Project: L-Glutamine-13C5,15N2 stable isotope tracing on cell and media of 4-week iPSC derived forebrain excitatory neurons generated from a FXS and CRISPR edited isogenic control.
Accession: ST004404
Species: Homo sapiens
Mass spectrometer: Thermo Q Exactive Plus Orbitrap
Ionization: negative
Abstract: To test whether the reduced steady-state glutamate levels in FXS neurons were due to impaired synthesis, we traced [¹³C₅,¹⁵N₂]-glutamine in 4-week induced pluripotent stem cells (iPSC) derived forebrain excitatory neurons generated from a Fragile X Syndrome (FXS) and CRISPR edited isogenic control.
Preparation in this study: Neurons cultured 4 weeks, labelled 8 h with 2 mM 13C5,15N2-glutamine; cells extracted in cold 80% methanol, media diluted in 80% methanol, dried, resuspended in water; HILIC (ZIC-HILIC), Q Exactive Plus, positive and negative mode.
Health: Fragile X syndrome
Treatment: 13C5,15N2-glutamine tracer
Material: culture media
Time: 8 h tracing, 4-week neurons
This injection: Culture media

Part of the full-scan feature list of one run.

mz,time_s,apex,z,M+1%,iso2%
147.030,653,7.3e5,-,-,-
228.089,653,7.1e5,-,-,-
108.055,653,7.1e5,-,-,-
213.089,653,7.0e5,-,-,-
188.057,653,6.8e5,-,-,-
185.083,653,6.8e5,-,-,-
138.030,653,6.7e5,-,-,-
134.071,653,6.6e5,-,-,-
191.057,653,6.6e5,-,-,-
156.056,653,6.4e5,-,-,-
151.050,653,6.4e5,-,-,-
108.038,653,6.4e5,-,-,-
96.055,653,6.1e5,-,-,-
183.067,653,6.0e5,-,-,-
225.089,653,5.8e5,1,14,23
96.008,653,5.8e5,-,-,-
161.082,653,5.7e5,-,-,-
89.013,653,5.7e5,-,-,-
159.030,653,5.6e5,-,-,-
196.062,653,5.6e5,-,-,-
205.073,653,5.6e5,-,-,-
179.057,653,5.5e5,-,-,-
158.035,653,5.5e5,-,-,-
119.060,653,5.5e5,-,-,-
155.035,653,5.4e5,-,-,-
203.093,653,5.4e5,-,-,-
200.094,653,5.4e5,-,-,-
212.094,653,5.3e5,-,-,-
200.057,653,5.2e5,-,-,-
176.046,653,5.2e5,-,-,-
169.051,653,5.1e5,-,-,-
142.040,653,5.0e5,-,-,-
211.073,653,4.9e5,-,-,-
174.078,653,4.9e5,-,-,-
164.082,653,4.9e5,-,-,-
204.089,653,4.8e5,-,-,-
230.105,653,4.8e5,-,-,-
191.093,653,4.8e5,-,-,-
165.077,653,4.8e5,-,-,-
203.057,653,4.8e5,-,-,-
226.073,653,4.5e5,-,-,-
176.057,653,4.5e5,-,-,-
177.041,653,4.5e5,-,-,-
172.051,653,4.5e5,-,-,-
162.078,653,4.5e5,-,-,-
255.100,653,4.4e5,-,-,-
143.035,653,4.3e5,-,-,-
149.035,653,4.1e5,-,-,-
241.084,653,4.1e5,-,-,-
176.082,653,4.1e5,-,-,-
127.050,653,4.1e5,-,-,-
229.084,653,4.1e5,-,-,-
237.089,653,4.0e5,-,-,-
158.071,653,4.0e5,-,-,-
185.046,653,4.0e5,-,-,-
217.073,653,3.8e5,-,-,-
199.073,653,3.6e5,-,-,-
115.029,653,3.6e5,-,-,-
190.062,653,3.4e5,-,-,-
180.077,653,3.4e5,-,-,-
239.105,653,3.4e5,-,-,-
219.088,653,3.4e5,-,-,-
218.068,653,3.3e5,-,-,-
213.078,653,3.3e5,-,-,-
162.030,653,3.3e5,-,-,-
230.068,653,3.2e5,-,-,-
267.100,653,3.2e5,-,-,-
253.085,653,3.2e5,-,-,-
117.045,653,3.1e5,-,-,-
215.093,653,3.1e5,-,-,-
182.047,653,3.1e5,-,-,-
188.094,653,3.1e5,-,-,-
207.088,653,3.0e5,-,-,-
218.104,653,3.0e5,-,-,-
189.041,653,2.9e5,-,-,-
240.089,653,2.9e5,-,-,-
186.067,653,2.8e5,-,-,-
251.105,653,2.7e5,1,5,-
482.962,653,2.7e5,-,-,-
144.019,653,2.6e5,-,-,-
257.116,653,2.6e5,-,-,-
182.056,653,2.6e5,-,-,-
282.111,653,2.5e5,-,-,-
269.116,653,2.5e5,-,-,-
227.068,653,2.5e5,-,-,-
224.094,653,2.4e5,-,-,-
192.077,653,2.4e5,-,-,-
153.030,653,2.4e5,-,-,-
119.035,653,2.4e5,-,-,-
141.066,653,2.4e5,-,-,-
197.083,653,2.4e5,-,-,-
206.068,653,2.4e5,-,-,-
201.089,653,2.3e5,-,-,-
231.089,653,2.3e5,-,-,-
227.105,653,2.3e5,-,-,-
217.084,653,2.3e5,-,-,-
271.095,653,2.3e5,-,-,-
215.057,653,2.2e5,-,-,-
141.020,653,2.2e5,-,-,-
194.056,653,2.1e5,-,-,-
215.068,653,2.1e5,-,-,-
137.071,653,2.0e5,-,-,-
197.057,653,2.0e5,-,-,-
167.057,653,1.9e5,-,-,-
252.100,653,1.9e5,-,-,-
234.100,653,1.9e5,-,-,-
106.036,653,1.9e5,-,-,-
126.019,653,1.9e5,-,-,-
153.066,653,1.9e5,-,-,-
181.051,653,1.9e5,-,-,-
164.057,653,1.9e5,-,-,-
204.052,653,1.8e5,-,-,-
242.068,653,1.8e5,-,-,-
216.052,653,1.8e5,-,-,-
170.072,653,1.8e5,-,-,-
174.030,653,1.8e5,-,-,-
207.052,653,1.8e5,-,-,-
268.096,653,1.8e5,-,-,-
264.101,653,1.7e5,-,-,-
168.077,653,1.7e5,-,-,-
208.062,653,1.7e5,-,-,-
96.044,653,1.7e5,-,-,-
222.078,653,1.7e5,-,-,-
195.067,653,1.7e5,-,-,-
294.111,653,1.7e5,-,-,-
201.041,653,1.6e5,-,-,-
214.109,653,1.6e5,-,-,-
273.111,653,1.6e5,-,-,-
211.062,653,1.6e5,-,-,-
226.110,653,1.5e5,-,-,-
103.029,653,1.5e5,-,-,-
278.116,653,1.5e5,-,-,-
245.079,653,1.5e5,-,-,-
129.045,653,1.4e5,-,-,-
197.046,653,1.4e5,-,-,-
204.077,653,1.4e5,-,-,-
139.061,653,1.4e5,-,-,-
198.041,653,1.4e5,-,-,-
166.025,653,1.4e5,-,-,-
270.100,653,1.3e5,-,-,-
192.041,653,1.3e5,-,-,-
203.068,653,1.3e5,-,-,-
226.084,653,1.3e5,-,-,-
112.003,653,1.3e5,-,-,-
228.053,653,1.3e5,-,-,-
156.031,653,1.3e5,-,-,-
195.088,653,1.3e5,-,-,-
233.068,653,1.2e5,-,-,-
244.120,653,1.2e5,-,-,-
271.132,653,1.2e5,-,-,-
199.098,653,1.2e5,-,-,-
263.105,653,1.2e5,1,17,-
219.052,653,1.2e5,-,-,-
265.085,653,1.2e5,-,-,-
236.094,653,1.2e5,-,-,-
308.127,653,1.2e5,-,-,-
272.116,653,1.1e5,-,-,-
256.095,653,1.1e5,-,-,-
250.085,653,1.1e5,-,-,-
223.083,653,1.1e5,-,-,-
284.127,653,1.1e5,-,-,-
241.073,653,1.1e5,-,-,-
208.072,653,1.1e5,-,-,-
312.122,653,1.0e5,-,-,-
247.095,653,1.0e5,-,-,-
151.025,653,1.0e5,-,-,-
299.127,653,1.0e5,-,-,-
306.111,653,9.9e4,1,12,-
292.096,653,9.9e4,-,-,-
196.072,653,9.8e4,-,-,-
242.105,653,3.3e5,-,-,-
239.069,653,1.6e5,-,-,-
280.096,653,1.3e5,-,-,-
111.055,655,8.2e5,-,-,-
123.019,655,7.6e5,-,-,-
139.050,655,7.5e5,-,-,-
94.003,655,7.4e5,-,-,-
178.061,655,7.3e5,-,-,-
120.019,655,7.1e5,-,-,-
135.030,655,6.2e5,-,-,-
160.062,655,5.8e5,-,-,-
94.029,655,5.8e5,-,-,-
113.034,655,5.7e5,-,-,-
193.072,655,5.4e5,-,-,-
140.046,655,5.4e5,-,-,-
114.018,655,5.4e5,-,-,-
199.062,655,5.2e5,-,-,-
135.019,655,5.2e5,-,-,-
135.067,655,5.2e5,-,-,-
151.062,655,4.3e5,-,-,-
137.046,655,4.2e5,-,-,-
104.024,655,4.1e5,-,-,-
243.100,655,4.0e5,-,-,-
232.084,655,4.0e5,-,-,-
123.030,655,3.9e5,-,-,-
98.035,655,3.8e5,-,-,-
170.046,655,3.6e5,-,-,-
115.014,655,3.4e5,-,-,-
212.057,655,3.1e5,-,-,-
94.040,655,2.9e5,-,-,-
220.084,655,2.8e5,-,-,-
168.041,655,2.6e5,-,-,-
97.003,655,2.6e5,-,-,-
126.030,655,2.6e5,-,-,-
141.030,655,2.6e5,-,-,-
93.045,655,2.6e5,-,-,-
178.073,655,2.5e5,-,-,-
146.046,655,2.5e5,-,-,-
187.073,655,2.5e5,-,-,-
155.045,655,2.4e5,-,-,-
188.046,655,2.2e5,-,-,-
178.025,655,2.2e5,-,-,-
258.100,655,2.2e5,-,-,-
167.045,655,2.0e5,-,-,-
259.095,655,2.0e5,-,-,-
180.041,655,1.9e5,-,-,-
181.072,655,1.9e5,-,-,-
254.105,655,1.9e5,-,-,-
229.073,655,1.8e5,-,-,-
221.068,655,1.8e5,-,-,-
285.111,655,1.7e5,-,-,-
127.014,655,1.6e5,-,-,-
125.071,655,1.6e5,-,-,-
281.116,655,1.5e5,-,-,-
192.088,655,1.5e5,-,-,-
152.082,655,1.5e5,-,-,-
139.014,655,1.4e5,-,-,-
238.085,655,1.4e5,-,-,-
179.093,655,1.4e5,-,-,-
156.041,655,1.3e5,-,-,-
248.079,655,1.2e5,-,-,-
206.057,655,1.2e5,-,-,-
260.116,655,1.1e5,-,-,-
287.127,655,1.1e5,-,-,-
262.095,655,1.0e5,-,-,-
243.089,655,1.0e5,-,-,-
129.018,656,5.1e5,-,-,-
76.003,656,4.8e5,-,-,-
76.987,656,3.6e5,-,-,-
115.021,656,3.4e5,-,-,-
113.014,656,2.9e5,-,-,-
100.003,656,2.4e5,-,-,-
174.012,656,2.0e5,-,-,-
115.050,656,2.0e5,-,-,-
130.022,656,1.5e5,-,-,-
133.032,656,1.4e5,-,-,-
138.019,656,1.3e5,-,-,-
314.906,657,1.3e5,-,-,-
169.097,657,1.1e5,-,-,-
298.106,657,1.1e5,-,-,-
225.078,657,1.1e5,-,-,-
146.024,659,1.4e5,-,-,-
283.095,659,1.4e5,-,-,-
212.075,659,1.1e5,-,-,-
112.011,660,4.7e5,-,-,-
118.050,660,1.1e5,-,-,-
194.946,662,3.4e5,-,-,-
136.949,662,1.2e5,-,-,-
231.100,663,1.6e5,-,-,-
165.066,663,1.5e5,-,-,-
257.079,663,1.3e5,-,-,-
125.023,663,1.1e5,-,-,-
195.052,663,1.1e5,-,-,-
149.071,665,1.8e5,-,-,-
249.090,665,1.8e5,-,-,-
256.084,665,1.8e5,-,-,-
205.035,665,1.5e5,-,-,-
216.052,665,1.5e5,-,-,-
134.054,665,1.4e5,-,-,-
175.025,665,1.4e5,-,-,-
253.121,665,1.3e5,-,-,-
199.098,665,1.2e5,-,-,-
252.089,665,1.2e5,-,-,-
235.074,665,1.1e5,-,-,-
101.034,665,1.1e5,-,-,-
372.971,665,1.0e5,-,-,-
604.071,665,9.7e4,-,-,-
117.020,666,5.7e5,-,-,-
119.035,666,1.9e5,-,-,-
141.020,666,1.6e5,-,-,-
123.066,666,1.6e5,-,-,-
129.045,666,1.5e5,-,-,-
156.041,666,1.2e5,-,-,-
100.998,666,1.0e5,-,-,-
79.029,667,3.2e5,-,-,-
176.935,667,2.2e5,-,-,-
360.971,667,2.1e5,-,-,-
73.016,667,2.0e5,-,-,-
121.003,667,1.5e5,-,-,-
71.012,667,1.2e5,-,-,-
143.045,667,9.6e4,-,-,-
93.027,667,9.6e4,-,-,-
216.928,670,3.5e5,-,-,-
254.913,670,2.2e5,-,-,-
115.058,670,1.0e5,-,-,-
198.917,672,1.3e5,-,-,-
154.965,673,1.2e5,-,-,-
103.039,673,1.1e5,-,-,-
194.056,675,1.7e5,-,-,-
270.111,675,1.4e5,-,-,-
238.073,675,1.4e5,-,-,-
112.003,675,1.3e5,-,-,-
156.041,675,1.3e5,-,-,-
235.083,675,1.3e5,-,-,-
199.081,675,1.2e5,-,-,-
176.093,675,1.2e5,-,-,-
174.030,675,1.2e5,-,-,-
224.058,675,1.1e5,-,-,-
211.062,675,1.1e5,-,-,-
192.041,675,1.1e5,-,-,-
198.041,675,9.8e4,-,-,-
123.044,678,1.1e5,-,-,-
336.888,681,9.8e4,-,-,-
260.893,681,9.7e4,-,-,-
223.074,683,2.0e5,-,-,-
119.035,683,1.9e5,-,-,-
106.048,683,1.8e5,-,-,-
227.068,683,1.7e5,-,-,-
231.100,683,1.6e5,-,-,-
136.949,683,1.4e5,-,-,-
222.078,683,1.4e5,-,-,-
106.043,683,1.4e5,-,-,-
139.061,683,1.3e5,-,-,-
285.111,683,1.3e5,-,-,-
72.992,683,1.1e5,-,-,-
108.027,683,1.0e5,-,-,-
124.059,683,1.0e5,-,-,-
101.034,683,9.8e4,-,-,-
174.946,685,3.9e5,-,-,-
118.950,686,1.5e5,-,-,-
83.013,686,1.4e5,-,-,-
214.109,686,1.3e5,-,-,-
138.019,686,1.3e5,-,-,-
131.060,686,1.2e5,-,-,-
125.023,686,1.1e5,-,-,-
174.030,688,1.2e5,-,-,-
238.085,688,1.2e5,-,-,-
148.070,688,1.1e5,-,-,-
422.088,689,1.5e5,1,14,-
234.914,689,1.3e5,-,-,-
117.020,691,5.6e5,-,-,-
228.089,691,5.2e5,-,-,-
225.089,691,4.4e5,1,17,-
134.046,691,3.9e5,-,-,-
232.084,691,3.1e5,-,-,-
230.105,691,3.1e5,-,-,-
243.100,691,3.0e5,-,-,-
255.100,691,2.9e5,-,-,-
237.089,691,2.9e5,-,-,-
226.073,691,2.7e5,-,-,-
242.105,691,2.6e5,-,-,-
240.089,691,2.4e5,1,5,-
76.987,691,2.3e5,-,-,-
220.084,691,2.1e5,-,-,-
258.100,691,1.8e5,-,-,-
271.095,691,1.7e5,-,-,-
181.051,691,1.5e5,-,-,-
231.089,691,1.5e5,-,-,-
242.068,691,1.4e5,-,-,-
229.073,691,1.4e5,-,-,-
221.068,691,1.3e5,-,-,-
281.116,691,1.3e5,-,-,-
141.020,691,1.3e5,-,-,-
170.072,691,1.3e5,-,-,-
254.105,691,1.2e5,-,-,-
189.089,691,1.2e5,-,-,-
201.041,691,1.2e5,-,-,-
245.079,691,1.2e5,-,-,-
280.096,691,1.2e5,-,-,-
197.046,691,1.2e5,-,-,-
244.120,691,1.1e5,-,-,-
156.031,691,1.1e5,-,-,-
112.003,691,1.1e5,-,-,-
273.111,691,1.1e5,-,-,-
179.093,691,1.1e5,-,-,-
283.095,691,1.1e5,-,-,-
256.095,691,1.1e5,-,-,-
265.085,691,1.0e5,-,-,-
195.052,691,1.0e5,-,-,-
250.085,691,1.0e5,-,-,-
188.065,691,1.0e5,-,-,-
154.025,691,9.9e4,-,-,-
245.116,691,9.7e4,-,-,-
204.077,691,9.6e4,-,-,-
244.084,691,2.2e5,1,5,-
267.100,691,1.9e5,1,9,-
246.100,691,1.8e5,1,5,-
234.100,691,1.5e5,-,-,-
230.068,692,2.5e5,-,-,-
257.116,692,1.8e5,1,6,-
269.116,692,1.7e5,-,-,-
158.943,692,1.7e5,-,-,-
227.105,692,1.7e5,-,-,-
124.014,692,1.5e5,-,-,-
188.046,692,1.5e5,-,-,-
198.042,692,1.3e5,-,-,-
107.060,692,1.2e5,-,-,-
152.082,692,1.2e5,-,-,-
122.054,692,1.2e5,-,-,-
192.041,692,1.1e5,-,-,-
